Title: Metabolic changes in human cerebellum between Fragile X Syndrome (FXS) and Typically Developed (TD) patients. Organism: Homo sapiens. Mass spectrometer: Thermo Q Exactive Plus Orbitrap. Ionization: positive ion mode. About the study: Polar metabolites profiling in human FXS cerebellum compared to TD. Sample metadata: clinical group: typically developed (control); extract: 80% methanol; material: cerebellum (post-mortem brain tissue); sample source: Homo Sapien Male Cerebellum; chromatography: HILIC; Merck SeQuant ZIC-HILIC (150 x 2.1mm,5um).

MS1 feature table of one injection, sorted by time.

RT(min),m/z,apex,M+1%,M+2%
7.83,285.085,1.4e5,-,-
7.83,401.214,1.3e5,-,-
7.83,365.105,1.2e5,-,-
7.83,228.038,1.2e5,-,-
7.83,172.986,1.2e5,-,-
7.83,458.216,1.1e5,-,-
7.83,146.980,1.0e5,-,-
7.83,295.043,9.4e4,-,-
7.83,212.104,8.9e4,-,-
7.83,255.095,8.2e4,-,-
7.83,180.003,7.7e4,-,-
7.83,181.014,6.7e4,-,-
7.83,142.134,5.3e4,-,-
7.83,72.045,4.9e4,-,-
7.83,381.079,4.5e4,-,-
7.85,261.119,2.7e5,-,-
7.85,216.008,2.1e5,-,-
7.85,123.041,2.0e5,-,-
7.85,203.139,1.9e5,-,-
7.85,348.069,1.6e5,-,-
7.85,219.134,1.5e5,-,-
7.85,251.017,1.1e5,-,-
7.85,290.134,8.2e4,-,-
7.85,436.342,7.0e4,-,-
7.85,570.324,6.6e4,-,-
7.85,206.991,6.4e4,-,-
7.88,139.988,2.7e5,-,-
7.88,164.029,2.0e5,-,-
7.88,974.514,1.6e5,-,-
7.88,287.028,1.6e5,-,-
7.88,290.207,8.9e4,-,-
8.04,87.056,3.4e5,-,-
8.04,72.056,2.4e5,-,-
8.07,97.027,2.3e5,-,-
8.16,317.193,2.8e5,-,-
8.19,205.079,2.7e5,-,-
8.19,973.510,1.9e5,-,-
8.21,244.023,3.4e5,-,-
8.21,275.135,2.9e5,-,-
8.21,115.123,2.5e5,-,-
8.21,217.130,1.7e5,-,-
8.21,130.032,1.5e5,-,-
8.21,349.065,1.1e5,-,-
8.21,337.011,9.3e4,-,-
8.23,345.213,2.5e5,-,-
8.23,247.104,2.0e5,-,-
8.23,367.149,1.4e5,-,-
8.23,152.032,1.3e5,-,-
8.23,233.642,1.2e5,-,-
8.23,358.065,1.0e5,-,-
8.23,170.092,9.2e4,-,-
8.23,159.100,7.9e4,-,-
8.23,242.054,7.4e4,-,-
8.26,358.164,3.0e5,-,-
8.26,328.011,1.9e5,-,-
8.26,211.029,7.2e4,-,-
8.28,374.214,2.8e5,-,-
8.28,147.086,2.1e5,-,-
8.28,271.153,1.8e5,-,-
8.28,143.049,1.6e5,-,-
8.28,544.101,1.2e5,-,-
8.28,200.033,1.1e5,-,-
8.28,246.018,1.1e5,-,-
8.28,419.087,9.9e4,-,-
8.28,112.040,9.6e4,-,-
8.28,185.116,8.8e4,-,-
8.28,85.042,7.9e4,-,-
8.31,251.036,3.0e5,-,-
8.31,293.145,2.7e5,-,-
8.31,172.080,2.2e5,-,-
8.31,541.298,1.7e5,-,-
8.31,136.590,1.7e5,-,-
8.31,108.012,1.6e5,-,-
8.31,163.054,1.5e5,-,-
8.31,147.088,1.5e5,-,-
8.31,539.021,1.0e5,-,-
8.31,647.134,8.5e4,-,-
8.31,91.055,7.6e4,-,-
8.31,75.094,7.3e4,-,-
8.31,168.069,5.8e4,-,-
8.31,89.060,5.2e4,-,-
8.33,522.120,2.8e5,-,-
8.33,316.161,2.2e5,-,-
8.33,286.151,2.2e5,-,-
8.33,289.187,2.2e5,-,-
8.33,116.034,1.8e5,-,-
8.33,773.075,1.6e5,-,-
8.33,523.047,1.6e5,-,-
8.33,173.092,1.4e5,-,-
8.33,127.022,1.2e5,-,-
8.33,332.561,9.9e4,-,-
8.33,332.193,9.1e4,-,-
8.33,304.114,8.4e4,-,-
8.33,444.332,7.9e4,-,-
8.33,187.071,7.1e4,-,-
8.33,157.074,6.8e4,-,-
8.33,190.107,5.5e4,-,-
8.33,112.076,4.3e4,-,-
8.35,664.116,3.2e5,30,-
8.35,342.166,3.2e5,-,-
